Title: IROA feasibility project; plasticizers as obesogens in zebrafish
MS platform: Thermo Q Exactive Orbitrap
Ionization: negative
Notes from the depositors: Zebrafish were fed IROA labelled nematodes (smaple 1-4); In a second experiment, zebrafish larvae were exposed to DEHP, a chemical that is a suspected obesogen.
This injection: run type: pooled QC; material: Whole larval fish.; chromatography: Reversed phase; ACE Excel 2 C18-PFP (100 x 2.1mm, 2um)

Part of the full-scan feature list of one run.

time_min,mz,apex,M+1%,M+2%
0.66,326.998,2.5e4,-,-
0.67,302.051,1.2e5,-,-
0.67,339.018,1.1e5,-,-
0.67,197.007,6.4e4,-,-
0.67,212.084,5.6e4,-,-
0.67,310.102,3.8e4,-,-
0.67,93.007,3.3e4,-,-
0.67,230.048,2.8e4,-,-
0.67,279.067,2.8e4,-,-
0.67,443.046,2.6e4,-,-
0.67,201.336,2.2e4,-,-
0.67,331.080,1.9e4,-,-
0.67,206.075,1.3e5,-,-
0.67,220.091,1.2e5,-,-
0.67,382.005,1.2e5,-,-
0.67,172.026,1.1e5,-,-
0.67,479.009,8.1e4,-,-
0.67,272.105,7.9e4,-,-
0.67,324.119,7.3e4,-,-
0.67,314.997,5.3e4,-,-
0.67,376.133,5.2e4,-,-
0.67,178.034,4.9e4,-,-
0.67,258.090,4.9e4,-,-
0.67,428.145,3.7e4,-,-
0.67,224.039,3.7e4,-,-
0.67,128.959,3.2e4,-,-
0.67,218.994,2.8e4,-,-
0.67,248.021,2.7e4,-,-
0.67,279.993,1.3e5,-,-
0.67,156.049,1.3e5,-,-
0.67,154.982,1.2e5,-,-
0.67,297.037,1.1e5,-,-
0.67,347.051,1.1e5,-,-
0.67,415.039,9.3e4,-,-
0.67,189.999,9.0e4,-,-
0.67,260.995,8.4e4,-,-
0.67,313.009,8.0e4,-,-
0.67,155.028,6.8e4,-,-
0.67,349.051,6.8e4,-,-
0.67,399.066,6.2e4,-,-
0.67,206.996,5.8e4,-,-
0.67,208.062,5.7e4,-,-
0.67,581.024,4.1e4,-,-
0.67,331.096,4.1e4,-,-
0.67,126.020,3.7e4,-,-
0.67,276.053,3.6e4,-,-
0.67,519.067,3.0e4,-,-
0.67,391.972,2.1e4,-,-
0.68,120.012,1.4e5,-,-
0.68,190.009,1.4e5,-,-
0.68,242.023,1.4e5,-,-
0.68,140.994,1.3e5,-,-
0.68,240.007,1.3e5,-,-
0.68,85.982,1.2e5,-,-
0.68,230.092,1.1e5,-,-
0.68,208.980,6.0e4,-,-
0.68,216.940,4.5e4,-,-
0.68,146.939,3.3e4,-,-
0.68,176.020,3.1e4,-,-
0.68,224.964,1.4e5,-,-
0.68,146.020,1.1e5,-,-
0.68,279.082,1.0e5,-,-
0.68,103.973,1.0e5,-,-
0.68,104.954,8.7e4,-,-
0.68,243.004,6.6e4,-,-
0.68,161.997,6.0e4,-,-
0.68,210.063,5.8e4,-,-
0.68,144.942,5.1e4,-,-
0.68,182.986,4.3e4,-,-
0.68,198.972,3.0e4,-,-
0.68,211.985,1.9e4,-,-
0.68,212.060,1.9e4,-,-
0.68,295.967,1.7e4,-,-
0.68,222.876,1.4e5,-,-
0.68,77.950,1.3e5,-,-
0.68,218.882,1.2e5,-,-
0.68,194.940,1.1e5,-,-
0.68,180.963,1.1e5,-,-
0.68,172.958,1.1e5,-,-
0.68,246.953,1.1e5,-,-
0.68,129.972,1.0e5,-,-
0.68,172.949,9.9e4,-,-
0.68,216.931,9.6e4,-,-
0.68,196.047,9.1e4,-,-
0.68,196.937,9.0e4,-,-
0.68,138.978,8.8e4,-,-
0.68,170.953,8.7e4,-,-
0.68,208.900,8.2e4,-,-
0.68,226.976,7.7e4,-,-
0.68,205.901,7.6e4,-,-
0.68,232.975,7.6e4,-,-
0.68,248.960,7.3e4,-,-
0.68,144.953,6.9e4,-,-
0.68,152.955,5.7e4,-,-
0.68,323.072,5.3e4,-,-
0.68,188.924,5.3e4,-,-
0.68,135.980,5.2e4,-,-
0.68,121.932,4.4e4,-,-
0.68,222.946,4.3e4,-,-
0.68,317.064,4.2e4,-,-
0.68,177.965,4.0e4,-,-
0.68,234.982,3.5e4,-,-
0.68,198.044,3.2e4,-,-
0.68,79.947,3.1e4,-,-
0.68,285.028,2.5e4,-,-
0.69,117.938,1.2e5,-,-
0.69,119.935,1.2e5,-,-
0.69,138.945,1.2e5,-,-
0.69,200.806,1.0e5,-,-
0.69,170.847,8.6e4,-,-
0.69,192.964,8.0e4,-,-
0.69,178.895,5.6e4,-,-
0.69,138.907,5.5e4,-,-
0.69,236.854,5.2e4,-,-
0.69,188.931,5.1e4,-,-
0.69,140.942,4.3e4,-,-
0.69,218.006,4.2e4,-,-
0.69,148.891,4.1e4,-,-
0.69,110.899,4.1e4,-,-
0.69,152.884,3.8e4,-,-
0.69,257.074,3.7e4,-,-
0.69,114.978,3.7e4,-,-
0.69,210.913,3.7e4,-,-
0.69,176.898,3.5e4,-,-
0.69,124.930,3.4e4,-,-
0.69,222.008,3.1e4,-,-
0.69,192.973,2.9e4,-,-
0.69,155.865,2.8e4,-,-
0.69,196.883,2.6e4,-,-
0.69,217.086,2.4e4,-,-
0.69,297.972,1.9e4,-,-
0.69,180.023,1.2e5,-,-
0.69,244.877,7.9e4,-,-
0.69,138.954,7.8e4,-,-
0.69,215.089,6.9e4,-,-
0.69,246.873,5.3e4,-,-
0.69,316.015,4.2e4,-,-
0.69,206.912,4.1e4,-,-
0.69,182.020,3.9e4,-,-
0.69,234.042,3.7e4,-,-
0.69,190.052,3.3e4,-,-
0.69,207.977,2.8e4,-,-
0.69,237.981,2.7e4,-,-
0.69,311.055,2.4e4,-,-
0.69,195.524,1.9e4,-,-
0.70,148.954,1.4e5,-,-
0.70,170.833,1.3e5,-,-
0.70,138.038,1.1e5,-,-
0.70,176.012,1.1e5,-,-
0.70,172.831,1.0e5,-,-
0.70,228.034,9.9e4,-,-
0.70,168.836,7.0e4,-,-
0.70,353.094,4.7e4,-,-
0.70,228.077,4.2e4,-,-
0.70,154.918,3.6e4,-,-
0.70,204.055,3.3e4,-,-
0.70,218.049,3.2e4,-,-
0.70,140.952,2.9e4,-,-
0.70,247.054,2.4e4,-,-
0.70,219.057,1.9e4,-,-
0.70,219.010,1.8e4,-,-
0.70,267.084,1.3e5,-,-
0.70,181.966,1.2e5,-,-
0.70,263.099,7.9e4,-,-
0.70,96.922,7.0e4,-,-
0.70,231.955,6.1e4,-,-
0.70,183.963,4.6e4,-,-
0.70,79.956,4.2e4,-,-
0.70,174.828,3.8e4,-,-
0.70,269.080,3.7e4,-,-
0.70,245.057,3.1e4,-,-
0.70,255.030,2.4e4,-,-
0.70,263.053,2.3e4,-,-
0.70,158.920,7.9e4,-,-
0.70,310.982,7.2e4,-,-
0.70,97.004,6.8e4,-,-
0.70,115.004,5.6e4,-,-
0.70,114.019,5.2e4,-,-
0.70,214.003,4.9e4,-,-
0.70,132.922,4.8e4,-,-
0.70,191.986,4.7e4,-,-
0.70,132.868,4.2e4,-,-
0.70,108.902,3.8e4,-,-
0.70,321.103,3.1e4,-,-
0.70,178.878,2.6e4,-,-
0.70,354.021,2.3e4,-,-
0.70,132.954,2.3e4,-,-
0.70,266.991,2.3e4,-,-
0.70,170.945,2.2e4,-,-
0.70,150.860,1.8e4,-,-
0.71,100.988,5.7e4,-,-
0.71,292.938,4.5e4,-,-
0.71,168.949,4.1e4,-,-
0.71,98.966,4.1e4,-,-
0.71,294.936,3.2e4,-,-
0.71,266.945,2.5e4,-,-
0.71,164.000,2.1e4,-,-
0.71,142.950,1.6e4,-,-
0.71,350.115,6.4e4,-,-
0.71,158.892,5.3e4,-,-
0.71,160.917,4.8e4,-,-
0.71,116.025,3.6e4,-,-
0.71,261.076,2.8e4,-,-
0.71,180.875,2.5e4,-,-
0.71,348.939,2.2e4,-,-
0.71,191.294,1.8e4,-,-
0.71,437.045,1.8e4,-,-
0.71,310.967,1.3e5,13,-
0.71,348.015,1.1e5,-,-
0.71,339.991,8.8e4,-,-
0.71,235.985,5.6e4,-,-
0.71,346.943,5.2e4,-,-
0.71,88.040,4.5e4,-,-
0.71,134.865,4.1e4,-,-
0.71,166.933,3.2e4,-,-
0.71,322.971,3.1e4,-,-
0.71,129.019,2.9e4,-,-
0.71,127.999,2.7e4,-,-
0.71,369.996,2.6e4,-,-
0.71,249.022,2.5e4,-,-
0.71,99.019,2.3e4,-,-
0.71,211.971,1.6e4,-,-
0.72,148.864,7.0e4,-,-
0.72,210.972,6.8e4,-,-
0.72,285.055,2.8e4,-,-
0.72,337.076,2.6e4,-,-
0.72,209.975,2.6e4,-,-
0.72,301.084,2.6e4,-,-
0.72,138.031,1.8e4,-,-
0.72,207.950,1.5e4,-,-
0.72,278.980,1.4e5,-,-
0.72,315.095,1.2e5,15,-
0.72,231.978,1.2e5,-,-
0.72,294.994,9.7e4,-,-
0.72,283.058,9.5e4,-,-
0.72,304.024,6.1e4,-,-
0.72,384.064,5.9e4,14,-
0.72,170.974,5.7e4,-,-
0.72,244.008,5.0e4,-,-
0.72,290.926,3.6e4,-,-
0.72,290.947,3.5e4,-,-
0.72,134.943,3.5e4,-,-
0.72,184.900,3.3e4,-,-
0.72,277.983,3.2e4,-,-
0.72,205.953,3.2e4,-,-
0.72,292.952,3.2e4,-,-
0.72,180.831,2.4e4,-,-
0.72,140.918,2.2e4,-,-
0.72,294.949,2.2e4,-,-
0.72,217.988,2.1e4,-,-
0.72,248.022,2.1e4,-,-
0.72,293.997,2.0e4,-,-
0.72,186.897,1.8e4,-,-
0.72,188.001,1.7e4,-,-
0.72,216.020,1.1e5,-,-
0.72,258.971,8.4e4,28,74
0.72,214.978,8.0e4,-,-
0.72,178.834,7.7e4,-,-
0.72,334.036,7.1e4,-,-
0.72,126.903,7.1e4,-,-
0.72,168.024,6.7e4,-,-
0.72,289.001,5.2e4,-,-
0.72,200.885,5.1e4,-,-
0.72,236.968,4.2e4,-,-
0.72,223.036,3.9e4,-,-
0.72,430.961,3.6e4,-,-
0.72,308.912,3.6e4,-,-
0.72,74.024,3.5e4,-,-
0.72,407.006,2.7e4,-,-
0.72,118.951,2.1e4,-,-
0.73,310.993,1.0e5,-,-
0.73,198.888,8.6e4,-,-
0.73,215.996,8.3e4,-,-
0.73,346.035,7.3e4,-,-
0.73,332.969,4.9e4,-,-
0.73,74.961,4.4e4,-,-
0.73,128.900,4.4e4,-,-
0.73,280.975,3.9e4,-,-
0.73,279.979,3.4e4,-,-
0.73,432.915,2.3e4,-,-
0.73,76.958,2.0e4,-,-
0.73,213.853,1.6e4,-,-
0.73,215.033,9.1e4,-,-
0.73,113.988,8.2e4,-,-
0.73,252.908,7.6e4,-,-
0.73,249.065,4.9e4,-,-
0.73,279.908,4.0e4,-,-
0.73,188.985,3.9e4,-,-
0.73,168.930,2.6e4,-,-
0.73,184.006,2.3e4,-,-
0.73,212.857,1.7e4,-,-
0.73,195.739,1.7e4,-,-
0.73,185.973,1.7e4,-,-
0.74,261.022,1.3e5,-,-
0.74,160.990,1.1e5,-,-
0.74,172.005,7.1e4,-,-
0.74,260.026,7.1e4,-,-
0.74,175.009,5.5e4,-,-
0.74,173.990,3.8e4,-,-
0.74,158.991,3.2e4,-,-
0.74,162.912,2.6e4,-,-
0.74,438.932,2.5e4,-,-
0.74,186.892,2.4e4,-,-
0.74,254.904,2.2e4,-,-
0.74,312.957,2.2e4,-,-
0.74,214.999,1.8e4,-,-
0.74,214.853,1.6e4,-,-
0.74,230.937,1.5e4,-,-
0.74,260.983,1.2e5,-,-
0.74,148.944,9.2e4,-,-
0.74,178.884,8.6e4,-,-
0.74,174.986,7.6e4,-,-
0.74,230.975,6.2e4,-,-
0.74,148.990,4.5e4,-,-
0.74,206.001,4.0e4,-,-
0.74,170.871,3.2e4,-,-
0.74,159.993,3.2e4,-,-
0.74,218.975,2.5e4,-,-
0.74,232.093,2.4e4,-,-
0.74,103.973,2.1e4,-,-
0.74,177.980,2.1e4,-,-
0.74,221.009,2.1e4,-,-
0.74,171.009,1.9e4,-,-
0.74,172.868,1.9e4,-,-
0.74,188.907,1.8e4,-,-
0.74,204.005,1.1e5,-,-
0.74,362.030,8.4e4,-,-
0.74,297.074,7.5e4,-,-
0.74,131.013,5.9e4,-,-
0.74,274.982,5.5e4,-,-
0.74,136.932,4.8e4,-,-
0.74,197.986,4.6e4,-,-
0.74,275.091,4.4e4,-,-
0.74,219.970,4.1e4,-,-
0.74,186.969,3.8e4,-,-
0.74,180.881,3.0e4,-,-
0.74,384.013,2.9e4,-,-
0.74,200.009,2.8e4,-,-
0.74,172.989,2.2e4,-,-
0.74,107.013,2.2e4,-,-
0.74,242.010,1.9e4,-,-
0.74,171.889,1.8e4,-,-
0.74,138.929,1.8e4,-,-
0.74,219.011,1.8e4,-,-
0.74,216.011,1.7e4,-,-
0.74,221.967,1.7e4,-,-
0.74,188.031,1.6e4,-,-
0.74,123.008,1.5e4,-,-
0.75,140.994,1.4e5,17,38
0.75,88.899,1.1e5,-,-
0.75,290.015,1.1e5,-,-
0.75,291.013,9.1e4,-,-
0.75,119.947,7.2e4,-,-
0.75,139.997,6.9e4,-,-
0.75,208.917,6.1e4,-,-
0.75,275.999,5.1e4,-,-
0.75,223.848,4.8e4,-,-
0.75,273.987,4.7e4,-,-
0.75,221.852,4.3e4,-,-
0.75,278.015,3.0e4,-,-
0.75,219.028,2.9e4,-,-
0.75,121.944,2.6e4,-,-
0.75,299.070,2.5e4,-,-
0.75,229.980,2.3e4,-,-
0.75,144.028,2.3e4,-,-
0.75,289.935,2.2e4,-,-
0.75,181.917,2.0e4,-,-
0.75,126.881,1.6e4,-,-
0.75,283.015,1.6e4,-,-
0.75,231.879,1.5e4,-,-
0.75,288.023,1.5e4,-,-
0.75,89.074,1.3e5,-,-
0.75,128.035,8.9e4,-,-
0.75,213.018,8.0e4,-,-
0.75,166.924,7.5e4,-,-
0.75,104.954,6.7e4,-,-
0.75,289.020,6.4e4,-,-
0.75,204.017,4.2e4,-,-
0.75,180.900,3.4e4,-,-
0.75,102.056,2.9e4,-,-
0.75,328.970,2.6e4,-,-
0.75,94.980,2.3e4,-,-
0.75,212.022,2.1e4,-,-
0.75,178.018,2.1e4,-,-
0.75,244.017,1.9e4,-,-
0.75,229.882,1.7e4,-,-
0.75,227.996,1.6e4,-,-
0.75,88.965,1.2e5,-,-
0.75,258.023,1.1e5,-,-
0.75,104.021,7.9e4,-,-
0.75,130.992,7.2e4,10,-
0.75,235.005,5.7e4,-,-
0.75,234.008,5.4e4,-,-
0.75,218.030,4.6e4,-,-
0.75,390.073,3.7e4,-,-
0.75,262.038,3.5e4,-,-
0.75,233.012,3.4e4,-,-
0.75,229.998,3.3e4,-,-
0.75,302.111,3.0e4,-,-
0.75,261.041,3.0e4,-,-
